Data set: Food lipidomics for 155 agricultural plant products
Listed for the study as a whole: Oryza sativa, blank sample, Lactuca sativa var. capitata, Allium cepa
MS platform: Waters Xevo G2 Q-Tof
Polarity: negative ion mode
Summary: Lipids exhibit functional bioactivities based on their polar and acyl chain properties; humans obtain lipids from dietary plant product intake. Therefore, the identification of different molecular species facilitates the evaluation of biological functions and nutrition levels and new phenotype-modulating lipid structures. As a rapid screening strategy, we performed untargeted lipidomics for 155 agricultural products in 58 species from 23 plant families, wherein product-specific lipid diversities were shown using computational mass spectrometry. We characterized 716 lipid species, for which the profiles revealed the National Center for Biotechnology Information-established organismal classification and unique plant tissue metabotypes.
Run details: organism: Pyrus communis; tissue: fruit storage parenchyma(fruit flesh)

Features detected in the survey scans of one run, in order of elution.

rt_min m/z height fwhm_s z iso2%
5.13 694.450 2.2e2 2 - -
5.13 818.577 1.3e2 3 - -
5.14 828.587 2.4e2 1 - -
5.14 123.058 1.4e2 1 - -
5.14 816.575 2.6e2 3 - -
5.14 820.562 1.5e2 1 - -
5.15 849.596 2.2e2 2 - -
5.15 723.532 5.2e2 4 - -
5.15 599.527 4.6e2 4 1 86
5.15 611.555 2.7e2 2 - -
5.15 261.896 1.6e2 1 - -
5.15 842.579 1.7e2 4 - -
5.16 1019.694 4.9e2 3 1 -
5.16 123.055 1.6e2 3 - -
5.16 121.043 3.9e2 2 - -
5.16 324.711 2.2e2 2 - -
5.16 1020.676 2.1e2 5 - -
5.16 817.579 1.4e2 2 - -
5.17 320.716 3.9e2 2 - -
5.17 115.003 2.5e2 2 - -
5.17 754.414 2.5e2 1 - -
5.18 848.619 4.4e2 1 - -
5.18 159.976 3.4e2 5 - -
5.18 694.460 1.7e2 2 - -
5.18 197.806 2.8e2 2 - -
5.18 723.544 4.0e2 2 - -
5.19 849.607 2.0e2 2 - -
5.19 136.051 1.6e2 2 - -
5.19 804.578 1.4e2 2 - -
5.19 601.526 2.7e2 2 - -
5.19 137.010 2.4e2 2 - -
5.19 182.840 1.6e2 4 - -
5.20 856.658 4.9e2 2 - -
5.20 814.567 1.5e2 2 - -
5.20 815.558 3.5e2 2 - -
5.20 148.050 2.9e2 3 - -
5.20 972.641 1.8e2 2 - -
5.20 793.434 1.2e2 2 - -
5.20 101.934 2.2e2 5 - -
5.20 191.022 1.4e2 3 - -
5.21 144.881 4.2e2 2 - -
5.21 829.578 1.3e2 3 - -
5.22 121.039 3.8e2 1 - -
5.22 692.433 2.4e2 3 - -
5.22 814.556 3.9e2 2 - -
5.22 802.557 2.8e2 8 1 -
5.22 652.590 1.2e2 2 - -
5.23 144.922 1.3e2 2 - -
5.23 873.633 3.7e2 3 - -
5.23 197.812 2.9e2 2 - -
5.23 857.655 2.6e2 4 - -
5.23 142.884 2.0e2 2 - -
5.23 833.597 1.4e2 1 - -
5.23 698.479 4.1e2 2 - -
5.23 182.840 1.5e2 2 - -
5.24 134.037 2.1e2 3 - -
5.24 195.814 1.9e2 2 - -
5.24 859.619 1.8e2 2 - -
5.24 908.681 1.3e2 2 - -
5.24 830.590 3.1e2 3 - -
5.24 804.579 2.5e2 2 - -
5.25 670.450 3.5e2 5 - -
5.25 732.446 1.8e2 2 - -
5.25 1020.532 3.1e2 1 - -
5.25 1060.603 1.4e2 2 - -
5.25 973.662 1.2e2 2 - -
5.26 826.555 2.1e2 2 - -
5.26 942.591 1.9e2 3 - -
5.26 829.581 1.4e2 2 - -
5.26 109.045 5.1e2 2 - -
5.26 115.003 3.7e2 4 - -
5.26 286.760 1.2e2 2 - -
5.26 1023.554 2.4e2 3 - -
5.26 932.672 1.4e2 4 - -
5.27 937.532 4.1e2 3 - -
5.27 946.630 3.1e2 3 - -
5.27 1024.521 2.5e2 5 1 -
5.27 1005.654 1.6e2 3 - -
5.28 976.691 4.7e2 4 - -
5.28 930.686 2.7e2 4 - -
5.28 961.600 1.4e2 2 - -
5.29 942.652 3.8e2 3 - -
5.29 859.636 2.9e2 6 - -
5.29 134.895 1.6e2 2 - -
5.29 891.692 3.5e2 4 - -
5.29 882.661 3.3e2 3 - -
5.29 698.497 2.1e2 3 - -
5.29 903.680 1.6e2 4 - -
5.30 957.667 4.4e2 4 - -
5.30 941.626 3.7e2 2 - -
5.31 960.610 3.9e2 2 - -
5.31 121.042 1.5e2 5 - -
5.31 784.595 3.5e2 3 - -
5.31 1046.735 2.5e2 2 - -
5.32 1045.703 2.9e2 2 - -
5.32 134.898 2.4e2 1 - -
5.32 1020.512 2.4e2 2 - -
5.32 144.921 1.9e2 1 - -
5.32 926.703 1.5e2 2 - -
5.32 299.203 3.5e2 3 - -
5.32 754.426 1.4e2 3 - -
5.32 928.666 1.3e2 4 - -
5.33 197.806 4.3e2 1 - -
5.33 219.851 2.0e2 4 - -
5.34 195.817 1.6e2 2 - -
5.34 696.488 2.8e2 3 - -
5.34 858.637 2.7e2 1 - -
5.34 142.882 2.4e2 4 - -
5.34 134.033 2.0e2 1 - -
5.35 124.053 1.8e2 2 - -
5.35 698.485 2.8e2 1 - -
5.35 804.567 1.6e2 3 - -
5.35 844.609 1.7e2 2 - -
5.35 177.911 1.2e2 3 - -
5.36 670.452 4.5e2 6 - -
5.36 148.050 3.1e2 2 - -
5.36 221.844 2.8e2 2 - -
5.37 1045.691 1.7e2 2 - -
5.37 772.581 4.2e2 2 - -
5.37 219.846 1.7e2 2 - -
5.37 135.015 1.5e2 2 - -
5.37 816.574 1.2e2 2 - -
5.37 109.042 5.1e2 6 - -
5.37 694.443 2.1e2 3 - -
5.38 696.452 3.2e2 1 - -
5.38 828.581 2.4e2 2 - -
5.38 261.891 1.9e2 2 - -
5.39 864.649 3.0e2 2 - -
5.39 693.454 4.0e2 3 - -
5.39 200.859 2.0e2 4 - -
5.39 116.928 2.0e2 3 - -
5.40 697.474 5.0e2 2 1 -
5.40 888.661 2.2e2 1 - -
5.40 134.896 1.8e2 2 - -
5.40 322.719 3.0e2 2 - -
5.40 124.052 2.3e2 1 - -
5.40 987.660 2.2e2 4 - -
5.40 171.075 1.2e2 2 - -
5.41 144.882 3.2e2 6 - -
5.41 221.845 1.5e2 2 - -
5.41 255.819 3.6e2 1 - -
5.41 147.064 1.9e2 3 - -
5.41 732.454 1.7e2 2 - -
5.42 696.474 5.0e2 2 - -
5.42 890.678 3.9e2 2 - -
5.42 804.570 1.9e2 2 - -
5.42 320.718 5.0e2 2 - -
5.42 802.549 3.7e2 2 - -
5.43 670.461 4.7e2 5 - -
5.43 219.849 3.6e2 2 - -
5.43 136.054 1.2e2 2 - -
5.43 791.365 1.2e2 2 - -
5.43 322.714 3.9e2 4 - -
5.43 874.686 2.2e2 2 - -
5.43 828.581 1.6e2 2 - -
5.43 922.631 4.3e2 2 - -
5.44 712.611 2.9e2 3 - -
5.44 825.657 2.6e2 1 - -
5.44 826.577 2.0e2 2 - -
5.44 815.578 1.2e2 2 - -
5.45 263.895 2.5e2 3 - -
5.45 938.648 2.5e2 3 - -
5.45 221.842 1.9e2 2 - -
5.45 121.043 1.3e2 4 - -
5.45 825.675 2.6e2 2 - -
5.45 908.683 1.6e2 2 - -
5.45 703.572 1.2e2 3 - -
5.46 286.755 1.6e2 2 - -
5.46 106.042 1.5e2 2 - -
5.46 135.022 1.4e2 3 - -
5.47 107.025 2.9e2 2 - -
5.47 101.936 1.8e2 2 - -
5.47 318.722 1.2e2 3 - -
5.47 137.010 1.1e2 4 - -
5.47 824.652 2.8e2 2 - -
5.47 324.717 2.6e2 3 - -
5.47 123.057 1.8e2 2 - -
5.47 134.894 1.3e2 4 - -
5.48 200.862 2.8e2 2 - -
5.49 320.716 4.6e2 1 - -
5.49 670.445 4.5e2 1 - -
5.49 922.666 2.0e2 1 - -
5.49 124.050 1.9e2 2 - -
5.49 904.689 1.6e2 1 - -
5.49 163.054 1.2e2 2 - -
5.49 142.882 2.5e2 5 - -
5.49 199.805 1.3e2 1 - -
5.50 954.649 3.0e2 2 - -
5.50 324.711 2.7e2 2 - -
5.50 1001.747 2.2e2 1 - -
5.50 976.654 1.9e2 1 - -
5.50 123.056 2.2e2 3 - -
5.51 895.665 2.5e2 2 - -
5.51 221.845 1.6e2 2 - -
5.51 121.040 1.5e2 2 - -
5.52 144.923 2.3e2 2 - -
5.52 115.002 1.8e2 2 - -
5.52 263.890 2.1e2 2 - -
5.52 1036.550 1.8e2 2 - -
5.52 133.011 4.7e2 3 - -
